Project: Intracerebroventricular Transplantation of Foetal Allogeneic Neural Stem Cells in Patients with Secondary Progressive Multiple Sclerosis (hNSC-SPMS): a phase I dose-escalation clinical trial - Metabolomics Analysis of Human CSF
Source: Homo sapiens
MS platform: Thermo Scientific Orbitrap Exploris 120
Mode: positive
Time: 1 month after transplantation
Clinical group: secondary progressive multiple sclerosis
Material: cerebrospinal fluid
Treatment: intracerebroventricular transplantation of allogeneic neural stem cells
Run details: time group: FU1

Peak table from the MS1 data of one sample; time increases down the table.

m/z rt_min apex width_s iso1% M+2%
151.0353 0.71 1.0e5 2 - -
129.0547 0.71 9.4e4 2 - -
125.9863 0.71 7.3e4 6 - -
170.1175 0.71 5.7e4 4 - -
318.9698 0.72 4.2e5 2 - -
269.2111 0.72 3.5e5 85 - -
240.1805 0.72 2.3e5 2 - -
210.0501 0.72 2.0e5 2 - -
492.8459 0.72 1.1e5 2 - -
248.9989 0.72 9.9e4 2 - -
187.1263 0.72 7.9e4 5 - -
88.0758 0.72 5.9e4 2 - -
181.0719 0.72 3.3e5 5 - -
494.8428 0.72 1.4e5 2 - -
374.7351 0.72 9.9e4 2 - -
496.8401 0.72 9.8e4 2 - -
200.8592 0.72 8.4e4 2 - -
478.1462 0.72 8.0e4 11 - -
312.7822 0.72 6.7e4 4 - -
441.1886 0.72 6.5e4 2 - -
205.0971 0.73 2.4e5 5 - -
188.0706 0.73 1.9e5 5 - -
314.7794 0.73 1.3e5 4 - -
372.7380 0.73 1.1e5 3 - -
149.0185 0.73 1.1e5 3 - -
316.7764 0.73 9.1e4 3 - -
382.6934 0.73 8.7e4 5 - -
430.6968 0.73 6.2e4 3 - -
432.6938 0.73 5.9e4 3 - -
239.1489 0.73 4.4e5 3 12 -
266.7761 0.73 1.2e5 5 - -
582.2076 0.73 9.7e4 35 38 -
521.1356 0.73 7.0e4 47 - -
656.2264 0.73 6.5e4 5 - -
185.1284 0.74 1.8e5 3 - -
206.9771 0.74 8.6e4 3 - -
284.2067 0.74 8.4e4 3 - -
220.1179 0.74 6.3e4 2 - -
477.1464 0.75 2.4e5 11 - -
268.7730 0.75 5.6e4 5 - -
204.9614 0.75 2.8e5 4 - -
264.9171 0.75 1.1e5 3 - -
206.9585 0.75 9.3e4 4 - -
272.9489 0.75 8.8e4 3 - -
320.8787 0.75 8.4e4 4 - -
147.0029 0.76 6.2e5 4 - -
103.0132 0.76 5.7e4 3 - -
328.9752 0.76 5.5e4 2 - -
262.9201 0.76 1.8e5 3 - -
271.0165 0.76 1.7e5 2 - -
322.8758 0.76 8.5e4 3 - -
197.9848 0.77 1.3e5 4 - -
110.5217 0.77 1.3e5 2 - -
206.8204 0.78 1.4e5 6 - -
322.7378 0.78 8.3e4 5 - -
163.9560 0.78 5.5e4 4 - -
259.9145 0.78 5.1e4 6 - -
258.9801 0.78 2.6e5 3 - -
189.8883 0.78 1.2e5 6 - -
316.9388 0.78 1.1e5 3 - -
191.8854 0.78 7.6e4 6 - -
281.9224 0.78 7.4e4 4 - -
236.9982 0.79 8.2e5 4 8 -
99.5124 0.79 4.6e5 2 - -
208.8175 0.79 1.5e5 5 - -
326.7318 0.79 9.6e4 6 - -
304.9122 0.79 9.3e4 5 - -
213.9829 0.79 9.0e4 6 - -
189.9717 0.79 5.8e4 8 - -
170.9610 0.79 1.9e5 9 - -
151.9374 0.79 1.6e5 6 - -
324.7348 0.79 1.6e5 5 - -
264.7791 0.79 1.1e5 5 - -
190.9669 0.79 5.5e4 9 - -
300.8259 0.79 5.4e4 4 - -
131.9299 0.80 5.6e5 11 - -
133.9269 0.80 1.9e5 11 - -
298.8290 0.80 6.0e4 5 - -
182.9475 0.80 5.6e4 5 - -
180.9505 0.80 5.7e4 6 - -
149.9404 0.80 4.5e5 10 - -
173.9567 0.80 8.1e4 6 - -
175.9543 0.80 5.2e4 6 - -
138.5120 0.81 5.5e4 4 - -
98.0161 0.81 5.1e4 3 - -
105.5200 0.81 4.7e5 5 - -
169.0059 0.81 1.2e5 4 - -
212.0431 0.81 6.7e4 7 - -
155.9936 0.81 5.6e4 5 - -
280.9954 0.81 5.2e4 5 - -
111.0204 0.82 8.4e5 4 - -
82.5371 0.82 6.5e5 6 - -
127.9795 0.82 4.5e5 4 - -
109.0226 0.82 2.4e5 6 - -
234.9566 0.82 6.9e4 5 - -
110.5188 0.82 5.9e4 5 - -
214.0035 0.82 5.5e4 5 - -
115.0173 0.82 5.1e4 4 - -
145.9899 0.82 2.4e5 5 - -
99.0099 0.82 2.1e5 4 - -
182.0291 0.82 9.1e4 5 - -
308.8578 0.82 8.3e4 3 - -
143.0396 0.82 8.1e4 5 - -
109.5218 0.82 6.0e4 6 - -
167.0128 0.82 5.1e4 7 - -
94.0452 0.83 1.8e5 4 - -
125.9864 0.83 8.5e4 11 - -
134.0393 0.83 7.2e4 4 - -
91.0060 0.83 6.0e4 6 - -
110.5219 0.83 3.4e5 6 - -
168.9825 0.83 7.9e4 6 - -
211.9405 0.83 5.1e4 5 - -
73.5318 0.84 1.2e5 5 - -
173.9848 0.84 9.7e4 11 - -
137.9875 0.84 9.4e4 5 - -
170.9816 0.84 6.1e4 5 - -
148.0185 0.84 5.2e4 6 - -
106.5202 0.84 5.6e4 6 - -
142.9665 0.85 6.8e4 5 - -
186.9927 0.85 1.6e5 5 - -
190.9875 0.85 1.2e5 5 - -
126.9717 0.85 9.3e4 5 - -
140.9958 0.86 5.2e4 56 - -
128.9509 0.87 6.9e4 11 - -
114.9717 0.87 5.6e4 4 - -
135.0030 0.87 9.0e4 5 - -
169.9773 0.87 5.6e4 11 - -
158.9613 0.88 1.6e5 3 - -
90.5071 0.88 2.3e5 8 - -
140.9872 0.88 1.0e5 5 - -
178.9749 0.88 6.5e4 17 - -
173.0420 0.89 9.8e4 2 - -
268.9604 0.89 2.4e5 1 - -
299.9582 0.89 2.4e5 1 - -
309.9869 0.89 1.6e5 1 - -
160.9644 0.89 1.3e5 10 - -
170.0326 0.89 1.1e5 1 - -
414.9821 0.89 3.8e5 1 - -
233.9821 0.89 1.7e5 3 - -
432.9926 0.89 9.2e4 1 - -
407.0433 0.90 9.0e5 1 - -
229.1547 0.90 4.4e5 1 - -
137.0459 0.90 3.5e5 1 - -
133.0319 0.90 3.4e5 1 - -
262.1285 0.90 3.4e5 1 - -
145.5128 0.90 3.4e5 1 - -
148.0427 0.90 2.7e5 1 - -
306.9859 0.90 2.5e5 1 - -
247.1289 0.90 2.3e5 1 - -
166.0723 0.90 1.7e5 1 - -
282.9302 0.90 1.5e5 2 - -
344.9209 0.90 1.4e5 2 - -
290.9783 0.90 1.3e5 2 - -
262.9978 0.90 9.2e4 2 - -
201.9558 0.90 7.7e4 11 - -
291.9512 0.90 6.1e4 6 - -
225.2213 0.90 6.1e4 53 - -
230.9901 0.90 8.9e5 1 - -
193.0343 0.90 8.8e5 1 - -
285.9848 0.90 7.0e5 2 10 -
335.9775 0.90 6.6e5 2 7 -
212.0077 0.90 6.0e5 1 - -
409.0194 0.90 5.2e5 1 - -
436.9854 0.90 5.2e5 1 - -
119.0857 0.90 4.7e5 62 11 -
157.0132 0.90 4.4e5 1 - -
139.0026 0.90 3.6e5 1 - -
246.9534 0.90 3.5e5 2 - -
292.9590 0.90 2.9e5 1 - -
460.9628 0.90 2.5e5 2 - -
442.9765 0.90 2.5e5 1 - -
113.0347 0.90 2.4e5 1 - -
393.9829 0.90 2.4e5 1 - -
407.0307 0.90 2.4e5 1 - -
291.9760 0.90 2.3e5 2 - -
152.0473 0.90 2.3e5 10 - -
295.9743 0.90 2.3e5 2 - -
307.0240 0.90 2.2e5 1 - -
241.1546 0.90 2.2e5 1 - -
165.0069 0.90 2.2e5 2 - -
476.3219 0.90 2.1e5 8 29 -
205.0287 0.90 2.1e5 2 - -
429.0252 0.90 2.0e5 1 - -
153.4990 0.90 1.9e5 1 - -
269.9695 0.90 1.7e5 2 - -
144.4937 0.90 1.7e5 2 - -
342.9670 0.90 1.7e5 1 - -
248.1492 0.90 1.6e5 1 - -
297.9713 0.90 1.6e5 2 - -
225.9797 0.90 1.6e5 2 - -
245.0767 0.90 1.5e5 1 - -
683.9193 0.90 1.4e5 1 - -
291.9875 0.90 1.3e5 1 - -
652.9901 0.90 1.3e5 1 - -
286.9832 0.90 1.2e5 1 - -
154.5181 0.90 1.2e5 1 - -
684.9269 0.90 1.2e5 1 - -
328.9834 0.90 1.2e5 1 - -
157.0208 0.90 1.2e5 2 - -
125.0711 0.90 1.0e5 2 - -
137.5241 0.90 9.7e4 1 - -
243.9903 0.90 9.5e4 1 - -
98.9845 0.90 9.5e4 12 - -
261.0091 0.90 8.8e4 1 - -
174.0341 0.90 8.8e4 5 - -
299.9699 0.90 8.4e4 1 - -
305.9672 0.90 8.3e4 1 - -
157.0859 0.90 8.3e4 51 - -
224.1281 0.90 8.1e4 6 - -
240.9872 0.90 7.3e4 4 - -
256.0302 0.90 7.1e4 2 - -
272.0078 0.90 6.7e4 2 - -
112.0395 0.90 6.4e4 2 - -
202.0291 0.90 6.2e4 4 - -
344.9304 0.90 6.2e4 2 - -
98.0161 0.90 5.9e4 6 - -
113.0711 0.90 5.8e4 16 - -
183.9691 0.90 5.1e4 4 - -
313.2738 0.91 7.0e5 67 - -
145.0496 0.91 6.9e5 62 - -
250.0380 0.91 2.9e5 1 - -
375.9961 0.91 2.0e5 1 - -
219.9665 0.91 1.8e5 4 - -
123.0442 0.91 1.5e5 1 - -
491.8922 0.91 9.8e4 2 - -
205.0971 0.91 8.5e4 15 - -
329.0067 0.91 7.5e4 1 - -
160.0968 0.91 7.2e4 4 - -
427.0169 0.91 6.3e4 2 - -
492.8998 0.91 6.3e4 1 - -
166.0071 0.91 6.1e4 1 - -
88.0232 0.91 5.6e4 8 - -
107.5175 0.91 5.5e4 12 - -
203.4613 0.91 5.4e4 2 - -
136.0757 0.91 3.5e5 1 - -
133.5148 0.91 2.2e5 2 - -
260.9724 0.91 2.1e5 1 - -
229.9747 0.91 1.8e5 2 - -
162.0761 0.91 1.7e5 2 - -
147.0441 0.91 1.6e5 1 - -
96.0446 0.91 1.3e5 1 - -
136.0619 0.91 1.2e5 67 - -
184.0580 0.91 9.7e4 1 - -
271.0012 0.91 8.1e4 2 - -
101.0599 0.91 7.9e4 7 - -
259.1540 0.91 7.6e4 64 - -
224.9957 0.91 6.2e4 2 - -
223.0636 0.92 7.3e5 68 - -
132.0656 0.92 1.6e5 2 - -
299.0618 0.92 1.1e5 60 - -
171.1128 0.92 1.0e5 1 - -
119.5174 0.92 6.0e4 8 - -
154.0475 0.92 1.3e5 1 - -
261.0581 0.92 1.2e5 4 - -
269.1384 0.92 1.2e5 62 - -
224.0632 0.92 1.2e5 65 - -
203.0526 0.92 8.9e4 9 - -
213.0758 0.92 8.3e4 14 - -
508.1887 0.92 7.1e4 32 - -
327.0799 0.93 4.6e5 3 13 -
205.0641 0.93 3.9e5 2 - -
148.0605 0.94 2.6e5 2 - -
359.0173 0.94 1.5e5 5 - -
191.0550 0.94 6.2e4 4 - -
168.0134 0.94 5.4e4 7 - -
355.2844 0.94 5.3e4 62 - -
448.2907 0.94 4.1e5 51 - -
200.5255 0.94 2.0e5 3 - -
480.1573 0.94 1.0e5 54 38 -
180.0122 0.94 8.8e4 5 - -
83.5359 0.94 7.5e4 8 - -
83.0375 0.94 7.3e4 16 - -
189.0175 0.94 1.5e5 5 - -
283.1904 0.94 8.3e4 64 - -
394.9939 0.94 5.4e4 5 - -
353.2663 0.95 7.3e4 18 - -
71.0290 0.95 5.4e4 6 - -
155.9922 0.95 5.1e4 7 - -
119.0295 0.95 8.1e4 11 - -
466.1277 0.96 5.2e4 54 - -
172.9770 0.96 7.8e5 11 - -
190.9875 0.96 7.4e4 8 - -
372.1004 0.97 4.1e5 66 - -
373.0981 0.98 2.8e5 68 - -
90.5071 0.98 2.8e5 7 - -
173.9596 0.99 5.4e4 5 - -
199.9864 0.99 5.8e4 7 - -
133.1053 1.00 9.1e5 8 6 -
200.0004 1.00 2.3e5 7 - -
204.9794 1.00 1.5e5 6 - -
374.0976 1.00 6.0e4 19 - -
108.5177 1.01 9.0e4 15 - -
262.0134 1.01 8.9e4 5 - -
656.2266 1.01 5.4e4 25 - -
449.2942 1.01 1.0e5 18 - -
233.0600 1.01 5.3e4 5 - -
135.0805 1.02 5.2e4 57 - -
87.5056 1.02 5.5e4 8 - -
159.1128 1.03 8.6e4 11 - -
231.0444 1.03 7.1e4 5 - -
347.9774 1.03 6.6e4 4 - -
133.0991 1.03 5.9e4 7 - -
99.5155 1.03 6.3e4 2 - -
259.9978 1.03 1.3e5 5 - -
101.0599 1.03 8.7e4 2 - -
147.0029 1.03 7.3e4 5 - -
195.9895 1.04 1.6e5 5 - -
214.9876 1.04 1.1e5 5 - -
155.9931 1.04 6.2e4 7 - -
244.9981 1.04 1.8e5 6 - -
215.9954 1.04 1.4e5 5 - -
341.3051 1.04 1.4e5 62 - -
205.9791 1.04 8.7e4 5 - -
241.0270 1.04 6.2e4 6 - -
198.9853 1.04 5.9e4 4 - -
142.0863 1.04 5.1e4 15 - -
156.9581 1.05 6.9e4 5 - -
98.0161 1.05 6.6e4 4 - -
232.0267 1.05 5.4e4 6 - -
221.9821 1.05 1.1e5 6 - -
193.0288 1.05 5.4e4 5 - -
239.0114 1.06 2.7e5 5 - -
87.0442 1.06 1.7e5 28 - -
203.9715 1.06 1.1e5 6 - -
168.0632 1.06 6.6e4 4 - -
140.0683 1.06 1.1e5 6 - -
119.0295 1.06 8.9e4 8 - -
129.0660 1.06 8.1e4 11 - -
151.0965 1.07 2.2e5 6 - -
284.2948 1.07 5.5e4 28 - -
218.1387 1.07 2.0e5 4 - -
153.0659 1.07 1.9e5 7 - -
107.0199 1.07 1.6e5 14 - -
271.0925 1.07 5.6e4 4 - -
173.0784 1.08 5.9e5 6 - -
90.5070 1.09 2.9e5 4 - -
465.1271 1.09 1.9e5 67 - -
98.0162 1.09 8.8e4 15 - -
196.1543 1.10 6.3e4 7 - -
209.9641 1.10 5.2e4 5 - -
91.0060 1.11 9.4e4 18 - -
281.2475 1.11 1.8e5 59 - -
171.1016 1.11 6.1e4 19 - -
232.9801 1.12 3.5e5 6 - -
94.0452 1.12 1.4e5 36 - -
204.0267 1.12 1.0e5 6 - -
391.0912 1.12 9.5e4 52 - -
119.0294 1.12 1.0e5 4 - -
217.9566 1.12 8.8e4 7 - -
176.0318 1.12 5.3e4 6 - -
116.0528 1.12 1.7e5 10 - -
167.0554 1.12 1.7e5 57 - -
90.5260 1.13 9.0e5 57 - -
68.9935 1.13 4.9e5 16 - -
113.0295 1.13 7.0e4 20 - -
90.0085 1.14 8.9e5 50 - -
194.0423 1.14 7.8e4 5 - -
120.0890 1.14 5.2e4 49 - -
204.9852 1.14 5.2e4 6 - -
263.2370 1.15 8.4e4 56 - -
90.5070 1.16 3.0e5 4 - -
314.2771 1.16 1.7e5 59 - -
355.0699 1.16 1.5e5 68 - -
341.2687 1.17 1.1e5 50 - -
171.1015 1.17 5.5e4 3 - -
108.5177 1.18 7.0e4 3 - -
119.5174 1.18 5.3e4 11 - -
90.5071 1.18 3.3e5 2 - -
119.5281 1.18 8.0e4 13 - -
91.0277 1.18 6.2e4 29 - -
225.1849 1.18 5.1e4 58 - -
119.0295 1.19 9.3e4 2 - -
81.5206 1.19 2.8e5 46 - -
244.9982 1.20 5.3e4 6 - -
149.0449 1.21 1.1e5 56 - -
173.0807 1.21 7.4e4 50 - -
234.1320 1.21 5.5e4 17 - -
159.9644 1.21 5.2e4 4 - -
345.9308 1.21 5.1e4 6 - -
359.3157 1.21 3.4e5 67 - -
128.9509 1.21 5.5e4 22 - -
101.0114 1.22 5.6e4 3 - -
147.0553 1.22 8.9e4 4 - -
234.9471 1.23 1.9e5 37 - -
119.0294 1.23 8.3e4 2 - -
255.1955 1.23 5.2e4 49 - -
90.5070 1.24 3.2e5 3 - -
389.1119 1.24 1.3e5 66 - -
555.1764 1.25 7.7e4 60 - -
170.0812 1.25 5.2e4 56 - -
90.5073 1.25 3.3e5 1 - -
146.0529 1.27 5.7e4 55 - -
328.1028 1.27 6.8e4 7 - -
171.1016 1.27 5.7e4 4 - -
345.1293 1.28 5.6e4 11 - -
119.0295 1.28 1.1e5 6 - -
429.0888 1.28 5.7e4 48 - -
90.5070 1.29 2.9e5 3 - -
68.9935 1.29 5.2e5 11 - -
79.0179 1.29 2.0e5 44 - -
